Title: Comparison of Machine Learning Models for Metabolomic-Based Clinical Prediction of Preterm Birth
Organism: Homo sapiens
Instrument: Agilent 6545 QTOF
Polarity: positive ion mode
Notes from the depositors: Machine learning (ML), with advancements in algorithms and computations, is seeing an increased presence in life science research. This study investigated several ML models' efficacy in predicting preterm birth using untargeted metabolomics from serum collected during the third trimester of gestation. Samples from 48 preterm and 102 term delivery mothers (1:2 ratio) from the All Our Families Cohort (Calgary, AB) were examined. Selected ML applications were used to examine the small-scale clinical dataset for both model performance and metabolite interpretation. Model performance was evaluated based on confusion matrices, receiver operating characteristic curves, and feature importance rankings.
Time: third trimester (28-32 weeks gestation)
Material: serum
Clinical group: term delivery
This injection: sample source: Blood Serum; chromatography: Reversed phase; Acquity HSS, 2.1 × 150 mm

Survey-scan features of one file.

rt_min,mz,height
11.70,517.369,9.4e2
11.72,549.338,3.3e3
11.73,493.275,1.3e3
11.73,473.343,1.0e3
11.74,584.380,7.5e2
11.75,429.317,1.5e3
11.77,315.228,4.3e3
11.77,297.239,3.3e3
11.77,341.265,2.5e3
11.77,385.291,1.8e3
11.79,199.169,3.6e3
11.79,111.116,2.8e3
11.79,332.278,1.6e3
11.79,371.172,7.8e2
11.81,489.320,1.0e3
11.82,415.243,6.3e2
11.83,399.306,9.6e2
11.84,336.309,1.4e3
11.84,303.230,1.1e3
11.84,313.233,3.4e3
11.84,359.150,1.6e3
11.86,305.244,6.3e2
11.92,364.283,7.3e2
11.92,301.215,6.4e2
11.93,103.955,3.9e3
11.93,335.150,2.6e3
11.93,337.146,9.0e2
11.93,562.367,7.1e2
11.94,279.231,6.3e2
11.94,391.175,7.8e2
11.94,496.361,7.3e2
11.95,466.533,2.0e3
11.95,473.286,1.7e3
11.99,378.356,6.3e2
12.00,355.280,2.3e3
12.01,105.953,1.6e3
12.01,311.254,2.5e3
12.02,540.533,3.5e3
12.03,347.194,6.9e2
12.04,509.379,2.1e3
12.04,489.353,1.7e3
12.04,498.377,1.6e3
12.04,497.283,1.4e3
12.04,619.437,7.7e2
12.04,343.222,7.3e2
12.04,470.346,6.7e2
12.04,511.335,6.6e2
12.05,460.362,3.3e3
12.05,432.330,9.9e2
12.05,531.364,9.3e2
12.05,415.304,8.4e2
12.05,90.976,1.5e3
12.05,575.411,1.0e3
12.05,421.109,9.8e2
12.05,533.380,9.6e2
12.05,527.255,8.6e2
12.05,487.338,7.3e2
12.05,461.321,7.2e2
12.06,226.951,3.1e3
12.06,326.161,1.2e3
12.07,140.068,1.3e3
12.07,537.338,9.2e2
12.07,563.354,8.7e2
12.08,485.111,3.8e3
12.08,507.291,1.4e3
12.08,475.336,7.4e2
12.09,508.186,9.2e2
12.09,526.429,7.9e2
12.11,531.383,1.1e3
12.13,487.358,1.4e3
12.14,443.332,1.2e3
12.16,124.087,2.0e3
12.16,399.306,8.8e2
12.20,111.020,7.1e2
12.20,118.122,1.5e3
12.20,313.213,7.9e2
12.21,453.153,7.2e2
12.21,356.351,6.4e2
12.22,373.210,4.8e3
12.22,563.354,4.4e3
12.22,333.275,1.2e3
12.22,441.199,9.8e2
12.24,586.429,1.2e3
12.25,585.336,7.5e2
12.25,509.379,7.7e2
12.27,352.177,4.9e3
12.28,311.150,2.1e3
12.28,379.137,6.2e2
12.30,357.238,7.4e2
12.31,126.966,7.6e2
12.32,490.351,4.3e3
12.32,520.580,9.9e2
12.33,98.961,4.6e3
12.33,139.988,1.3e3
12.33,85.941,8.6e2
12.33,186.980,2.6e3
12.33,100.956,1.7e3
12.33,115.964,1.1e3
12.34,114.956,8.2e2
12.35,467.275,1.3e3
12.35,809.499,6.4e2
12.37,451.301,8.6e2
12.37,577.368,6.2e2
12.38,349.210,2.9e3
12.38,140.068,2.2e3
12.38,417.197,1.4e3
12.38,687.387,6.7e2
12.38,429.153,1.4e3
12.38,365.159,8.9e2
12.39,508.579,7.3e2
12.41,535.395,1.0e3
12.42,576.330,6.2e2
12.43,357.238,1.4e3
12.44,145.954,1.7e3
12.44,140.995,1.4e3
12.44,381.203,1.2e3
12.44,637.302,7.2e2
12.45,143.959,4.3e3
12.45,99.968,2.2e3
12.46,101.964,7.6e2
12.47,548.393,2.9e3
12.47,451.301,9.2e2
12.49,727.273,3.2e3
12.49,547.298,7.1e2
12.49,559.395,2.2e3
12.49,343.221,1.4e3
12.49,507.363,9.3e2
12.49,568.564,8.3e2
12.49,581.376,6.7e2
12.50,463.338,5.0e3
12.50,226.951,2.9e3
12.50,140.068,2.7e3
12.50,437.192,1.6e3
12.50,511.335,1.4e3
12.50,393.197,1.2e3
12.50,375.225,7.1e2
12.50,473.140,6.3e2
12.50,517.384,6.3e2
12.50,489.353,3.6e3
12.50,513.352,2.3e3
12.50,325.209,1.6e3
12.50,353.264,1.3e3
12.50,461.322,9.6e2
12.50,491.368,9.1e2
12.50,533.378,7.5e2
12.50,475.337,7.2e2
12.50,443.214,7.1e2
12.50,303.228,6.3e2
12.51,557.378,3.0e3
12.51,485.320,2.4e3
12.51,90.976,2.2e3
12.51,281.247,1.4e3
12.51,515.368,1.1e3
12.51,707.374,1.0e3
12.51,509.320,8.9e2
12.51,425.135,7.8e2
12.51,441.295,7.7e2
12.51,579.361,7.4e2
12.51,507.302,7.4e2
12.51,407.149,6.6e2
12.51,541.384,6.3e2
12.51,467.309,6.2e2
12.51,405.153,1.9e3
12.51,561.410,1.8e3
12.52,523.599,4.5e3
12.52,487.337,2.5e3
12.52,531.362,2.4e3
12.52,640.343,1.3e3
12.52,635.483,9.4e2
12.52,303.153,7.8e2
12.52,553.344,7.8e2
12.56,577.369,2.4e3
12.57,381.203,1.3e3
12.58,477.353,8.6e2
12.61,548.611,6.6e2
12.61,98.961,3.7e3
12.61,145.954,1.7e3
12.61,114.956,7.6e2
12.62,186.980,2.2e3
12.62,99.968,1.9e3
12.63,143.959,3.8e3
12.63,123.091,2.3e3
12.64,100.956,1.3e3
12.64,142.991,6.4e2
12.66,140.995,1.3e3
12.66,139.987,1.2e3
12.67,243.883,1.1e3
12.67,536.611,6.8e2
12.68,284.909,6.5e2
12.74,487.337,9.0e2
12.75,502.351,1.2e3
12.75,561.410,1.4e3
12.76,409.327,7.5e2
12.76,551.332,6.7e2
12.76,574.409,1.4e3
12.79,558.397,7.7e2
12.86,502.387,2.5e3
12.90,516.366,7.7e2
12.91,469.387,2.2e3
12.91,514.445,1.8e3
12.93,521.418,1.2e3
12.95,582.205,1.6e3
12.95,584.486,1.2e3
12.95,559.130,1.1e3
12.96,396.222,7.5e2
12.97,513.351,4.8e3
12.97,613.367,2.7e3
12.97,614.459,1.2e3
12.97,535.333,1.0e3
12.98,537.411,3.5e3
12.98,605.378,1.6e3
12.98,541.384,1.6e3
12.98,542.384,1.5e3
12.98,613.442,7.8e2
12.98,535.395,6.9e2
12.98,519.307,2.8e3
12.98,559.393,2.4e3
12.98,489.353,2.4e3
12.98,543.397,1.3e3
12.98,511.335,1.0e3
12.99,515.368,2.5e3
12.99,437.192,1.7e3
12.99,401.135,8.1e2
12.99,90.976,3.6e3
12.99,675.377,7.7e2
12.99,301.210,7.6e2
12.99,449.140,7.3e2
13.00,607.391,5.1e3
13.00,158.963,3.4e3
13.00,107.966,1.4e3
13.01,140.068,2.3e3
13.01,537.350,9.2e2
13.01,633.468,6.6e2
13.02,243.941,1.8e3
13.02,493.325,1.2e3
13.02,379.915,6.8e2
13.03,539.367,8.5e2
13.03,517.384,8.3e2
13.03,430.912,6.5e2
13.04,294.937,9.2e2
13.05,397.215,1.4e3
13.07,395.219,3.8e3
13.07,406.328,3.8e3
13.09,143.958,1.8e3
13.09,514.444,1.4e3
13.09,186.980,1.2e3
13.13,489.353,1.0e3
13.13,535.333,1.0e3
13.13,639.454,8.2e2
13.14,513.351,4.4e3
13.14,90.976,1.9e3
13.14,615.457,1.3e3
13.14,493.324,6.7e2
13.14,535.395,2.7e3
13.14,589.441,1.4e3
13.14,557.377,1.4e3
13.14,617.473,1.3e3
13.14,517.384,9.0e2
13.14,611.423,6.5e2
13.15,140.068,2.0e3
13.15,517.347,1.5e3
13.15,541.384,6.9e2
13.15,607.390,3.6e3
13.15,539.330,7.6e2
13.15,675.378,7.5e2
13.16,558.471,7.6e2
13.16,463.374,7.6e2
13.17,339.181,1.7e3
13.17,586.502,1.5e3
13.17,407.168,6.8e2
13.19,380.208,4.3e3
13.35,409.234,6.3e2
13.50,409.234,9.9e2
13.56,124.087,1.5e3
13.72,483.306,7.1e2
13.86,365.135,1.4e3
14.03,633.148,8.3e2
14.11,617.473,2.4e3
14.12,519.400,2.5e3
14.12,640.549,9.3e2
14.13,542.476,1.8e3
14.13,341.197,7.9e2
14.13,382.223,9.9e2
14.15,460.268,1.4e3
14.23,441.403,8.9e2
14.24,396.345,7.2e2
14.24,418.327,7.7e2
14.29,494.564,7.0e2
14.32,145.984,6.5e2
14.46,413.265,7.0e2
14.47,337.103,6.2e2
14.48,306.893,6.4e2
14.49,103.955,4.2e3
14.51,105.953,1.6e3
14.51,393.296,1.2e3
14.56,412.319,6.9e2
14.58,629.232,8.2e2
14.61,283.106,9.5e2
14.61,299.138,3.7e3
14.61,607.251,9.2e2
14.61,581.237,6.8e2
14.62,641.188,1.7e3
14.62,284.114,1.3e3
14.63,300.141,6.2e2
14.67,118.086,6.7e2
14.72,188.979,1.5e3
14.73,205.969,6.3e2
14.73,111.020,1.1e3
14.73,86.941,7.8e2
14.74,284.910,3.7e3
14.74,101.964,3.6e3
14.74,185.988,1.7e3
14.74,286.906,1.5e3
14.74,142.991,2.8e3
14.74,87.936,2.2e3
14.74,91.008,2.1e3
14.74,57.934,1.3e3
14.74,102.954,1.0e3
14.75,85.941,4.6e3
14.75,160.948,3.9e3
14.75,126.967,3.5e3
14.75,92.503,1.8e3
14.76,245.879,2.2e3
14.76,84.945,2.1e3
14.76,117.959,1.8e3
14.76,125.972,9.8e2
14.76,79.997,6.2e2
14.76,115.964,4.2e3
14.76,141.983,2.3e3
14.76,138.980,2.1e3
14.76,78.999,1.4e3
14.76,71.990,1.3e3
14.76,70.495,9.3e2
14.76,113.947,7.8e2
14.77,116.952,2.0e3
14.77,162.944,1.5e3
14.77,92.005,1.3e3
14.77,252.972,9.8e2
14.77,75.945,8.5e2
14.77,59.929,7.5e2
14.77,71.492,6.5e2
14.77,124.964,3.9e3
14.77,244.884,7.5e2
14.77,165.990,7.0e2
14.77,74.937,6.6e2
14.79,100.075,1.0e3
14.81,116.971,7.5e2
14.86,614.533,1.2e3
14.86,876.798,6.8e2
14.87,281.247,3.5e3
14.87,299.257,9.6e2
14.87,653.427,2.8e3
14.87,620.492,9.3e2
14.88,317.267,1.7e3
14.89,619.489,2.5e3
15.00,141.958,6.5e2
15.08,90.507,2.9e3
15.08,619.489,1.5e3
15.55,924.013,3.6e3
17.41,118.122,7.5e2
17.83,924.013,3.5e3
